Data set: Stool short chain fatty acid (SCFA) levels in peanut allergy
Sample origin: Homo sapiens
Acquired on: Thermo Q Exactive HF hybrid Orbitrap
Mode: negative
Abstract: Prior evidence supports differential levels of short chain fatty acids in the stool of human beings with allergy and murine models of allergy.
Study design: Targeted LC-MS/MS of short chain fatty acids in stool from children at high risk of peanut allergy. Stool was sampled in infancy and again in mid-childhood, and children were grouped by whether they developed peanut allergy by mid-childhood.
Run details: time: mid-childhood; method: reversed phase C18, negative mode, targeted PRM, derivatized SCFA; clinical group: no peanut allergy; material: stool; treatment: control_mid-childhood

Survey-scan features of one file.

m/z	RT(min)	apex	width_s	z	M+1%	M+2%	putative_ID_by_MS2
156.041	4.62	1.2e5	67	-	-	-
237.063	4.62	9.6e4	53	-	-	-
225.063	4.62	8.8e4	61	-	-	-
262.095	4.62	8.6e4	80	-	-	-
251.079	4.62	8.1e4	61	-	-	-
161.011	4.62	8.0e4	62	-	-	-
185.056	4.62	7.7e4	42	-	-	-
266.090	4.62	6.9e4	45	-	-	-
192.041	4.62	6.7e4	53	-	-	-
219.052	4.62	6.6e4	55	-	-	-
171.040	4.62	6.2e4	46	-	-	-
195.052	4.62	1.0e5	52	-	-	-
198.052	4.62	8.3e4	53	-	-	-
264.074	4.62	6.1e4	54	-	-	-
200.067	4.67	1.0e5	67	-	-	-
239.078	4.67	9.8e4	58	-	-	-
212.067	4.67	9.3e4	61	-	-	-
211.083	4.67	8.2e4	76	-	-	-
194.068	4.67	7.1e4	80	-	-	-
159.040	4.67	6.2e4	48	-	-	-
186.051	4.67	5.8e4	55	-	-	-
252.074	4.67	5.8e4	49	-	-	-
287.090	4.67	5.6e4	56	-	-	-
290.090	4.67	5.3e4	42	-	-	-
249.063	4.67	5.2e4	41	-	-	-
202.039	4.67	5.2e4	63	-	-	-
165.030	4.67	5.2e4	57	-	-	-
209.068	4.67	2.0e5	63	-	-	-
260.079	4.67	8.1e4	46	-	-	-
173.925	4.67	8.0e4	157	-	-	-
184.028	4.67	6.0e4	59	-	-	-
274.095	4.67	5.8e4	77	-	-	-
257.079	4.67	5.3e4	49	-	-	-
305.101	4.67	5.3e4	52	-	-	-
154.025	4.69	7.6e4	66	-	-	-
276.074	4.69	5.2e4	23	-	-	-
221.068	4.69	1.6e5	82	-	-	-
267.074	4.69	5.0e4	40	-	-	-
156.975	4.74	5.1e4	44	-	-	-
234.063	4.78	5.3e4	55	-	-	-
166.025	4.79	6.6e4	58	-	-	-
183.052	4.79	7.2e4	57	-	-	-
250.095	4.81	9.0e4	84	-	-	-
163.050	4.81	6.4e4	55	-	-	-
222.063	4.81	6.3e4	52	-	-	-
226.083	4.81	5.3e4	66	-	-	-
152.046	4.81	4.8e5	86	1	7	-
182.056	4.81	2.0e5	81	-	-	-
176.046	4.81	1.8e5	77	-	-	-
170.056	4.81	1.7e5	87	-	-	-
203.057	4.81	1.4e5	99	-	-	-
217.073	4.81	1.4e5	89	-	-	-
223.083	4.81	1.3e5	80	-	-	-
181.072	4.81	1.3e5	60	-	-	-
184.072	4.81	1.2e5	104	-	-	-
197.068	4.81	1.1e5	68	-	-	-
236.079	4.81	1.1e5	85	-	-	-
248.079	4.81	1.1e5	77	-	-	-
207.052	4.81	1.0e5	53	-	-	-
167.045	4.81	1.0e5	57	-	-	-
235.084	4.81	1.0e5	55	-	-	-
189.041	4.81	9.8e4	63	-	-	-
233.068	4.81	9.8e4	55	-	-	-
215.057	4.81	6.6e4	38	-	-	-
227.078	4.81	6.1e4	57	-	-	-
253.094	4.81	6.0e4	51	-	-	-
153.041	4.81	6.0e4	60	-	-	-
204.052	4.81	5.6e4	61	-	-	-
188.046	4.81	5.5e4	51	-	-	-
238.094	4.81	5.3e4	74	-	-	-
192.052	4.81	5.2e4	75	-	-	-
292.105	4.81	5.1e4	34	-	-	-
213.063	4.81	4.9e4	46	-	-	-
165.066	4.81	4.8e4	51	-	-	-
208.084	4.82	6.4e4	90	-	-	-
188.023	4.82	4.9e4	60	-	-	-
155.057	4.83	6.6e4	60	-	-	-
289.106	4.84	6.3e4	41	-	-	-
233.079	4.85	4.8e4	40	-	-	-
155.991	4.86	1.1e5	70	-	-	-
263.090	4.88	5.1e4	52	-	-	-
210.052	4.91	1.1e5	14	-	-	-
224.079	4.95	5.2e4	77	-	-	-
276.110	4.95	5.2e4	61	-	-	-
224.067	4.97	7.5e4	37	-	-	-
331.066	5.34	1.7e5	6	1	16	-
299.055	5.34	6.8e4	6	-	-	-
263.079	5.34	3.2e6	5	1	12	1
247.084	5.34	1.5e5	7	-	-	-
249.099	5.36	6.8e4	9	-	-	-
224.067	5.63	2.7e5	5	-	-	-
180.041	5.69	6.1e5	11	1	8	-
242.068	5.70	5.1e4	29	-	-	-
252.063	5.75	8.6e5	6	1	12	-	C10H10N3O5-
320.050	5.76	6.1e4	5	-	-	-
197.026	5.86	8.3e4	2	-	-	-
187.006	5.90	9.3e4	57	-	-	-
265.064	5.90	7.7e4	6	-	-	-
409.986	5.90	5.0e4	7	-	-	-
197.075	5.90	2.0e7	7	1	9	1
233.052	5.90	7.9e5	6	1	11	30
181.080	5.91	3.2e5	6	1	12	-
198.073	5.91	2.0e5	7	-	-	-
196.067	5.91	9.1e4	7	-	-	-
212.834	5.92	7.0e4	137	-	-	-
214.833	5.92	6.5e4	112	-	-	-
194.057	5.92	6.3e6	7	1	9	-
195.054	5.92	6.5e4	6	-	-	-
193.049	5.92	6.0e4	7	-	-	-
341.998	5.92	5.6e4	6	-	-	-
260.072	5.92	5.3e4	6	-	-	-
196.069	5.93	1.4e5	6	-	-	-
297.001	5.93	4.9e4	5	-	-	-
197.026	5.94	1.3e5	4	-	-	-
330.095	5.94	6.5e4	5	-	-	-
230.034	5.94	2.3e5	6	-	-	-
232.031	5.94	7.2e4	6	-	-	-
227.068	5.95	6.0e4	6	-	-	-
271.095	5.96	8.4e4	12	-	-	-
258.100	5.96	7.7e4	8	-	-	-
206.057	5.96	6.6e4	10	-	-	-
215.068	5.96	5.5e4	45	-	-	-
301.106	5.96	4.8e4	3	-	-	-
197.126	5.97	5.2e4	4	-	-	-
196.072	6.00	1.1e5	11	-	-	-
233.953	6.27	5.5e4	5	-	-	-
266.078	6.27	9.5e4	5	-	-	-
321.114	6.34	2.2e5	5	1	19	-
257.068	6.46	8.2e4	5	-	-	-
231.089	6.61	6.5e4	11	-	-	-
213.078	6.61	6.3e4	11	-	-	-
236.929	6.71	5.3e4	122	-	-	-
238.083	6.76	8.9e4	6	-	-	-
234.052	6.86	3.3e5	5	1	12	-
230.068	6.90	1.2e5	10	-	-	-
226.073	6.90	1.0e5	13	-	-	-
197.068	6.90	8.5e4	17	-	-	-
213.089	6.90	8.0e4	72	-	-	-
256.084	6.90	7.4e4	7	-	-	-
212.094	6.90	6.5e4	20	-	-	-
229.073	6.90	6.2e4	12	-	-	-
202.062	6.90	5.5e4	4	-	-	-
187.097	6.95	1.0e5	26	-	-	-
206.057	7.00	6.1e4	6	-	-	-
213.049	7.01	8.9e4	1	-	-	-
249.081	7.04	1.3e6	5	-	-	-
205.839	7.04	2.0e5	5	-	-	-
207.836	7.04	1.8e5	5	-	-	-
203.939	7.04	1.7e5	98	-	-	-
276.100	7.04	1.2e5	5	-	-	-
281.092	7.04	1.1e5	5	-	-	-
209.834	7.04	6.3e4	5	-	-	-
251.078	7.05	4.3e5	5	1	10	-
205.936	7.05	7.4e4	104	-	-	-
199.124	7.05	5.9e4	6	-	-	-
426.014	7.06	5.4e4	5	-	-	-
213.104	7.06	2.8e7	6	1	10	1
197.109	7.06	3.4e5	6	-	-	-
250.084	7.06	1.2e5	5	-	-	-
282.100	7.06	5.4e4	5	-	-	-
214.101	7.07	3.1e5	5	-	-	-
358.027	7.07	6.5e4	5	-	-	-
212.098	7.07	7.0e5	6	-	-	-
210.078	7.07	9.2e4	3	-	-	-
205.937	7.09	6.5e4	7	-	-	-
244.049	7.10	1.3e5	5	1	13	34
213.048	7.10	1.2e5	3	-	-	-
215.868	7.10	5.2e4	40	-	-	-
236.929	7.10	5.2e4	50	-	-	-
208.072	7.11	3.3e6	5	1	10	-
310.931	7.11	6.3e4	232	-	-	-
341.089	7.35	7.9e4	5	-	-	-
226.966	7.44	1.0e5	290	-	-	-
266.078	7.47	7.3e5	5	1	13	-
234.052	7.47	2.9e5	5	1	12	-
306.050	7.49	9.2e4	5	-	-	-
247.084	7.49	7.5e4	13	-	-	-
204.077	7.49	7.9e4	2	-	-	-
187.073	7.49	5.2e4	3	-	-	-
260.044	7.50	2.1e5	5	-	-	-
296.144	7.53	7.7e4	5	-	-	-
272.035	7.57	1.1e5	5	-	-	-
210.052	7.64	5.6e4	8	-	-	-
187.073	7.65	5.2e4	10	-	-	-
187.073	7.77	5.8e4	4	-	-	-
187.073	7.85	5.4e4	6	-	-	-
187.073	7.99	6.2e4	6	-	-	-
197.807	8.06	5.1e4	9	-	-	-
187.073	8.07	5.9e4	7	-	-	-
225.089	8.09	1.6e5	26	-	-	-
225.099	8.09	5.9e4	13	-	-	-
205.937	8.13	4.8e4	12	-	-	-
205.839	8.17	6.0e4	10	-	-	-
187.073	8.20	7.5e4	8	-	-	-
226.104	8.21	4.6e5	5	1	11	-
293.095	8.21	2.1e5	5	-	-	-
224.099	8.21	1.5e5	5	-	-	-
451.222	8.21	1.2e5	3	-	-	-
225.107	8.22	4.8e7	5	1	11	-
209.112	8.22	5.5e5	5	1	11	-
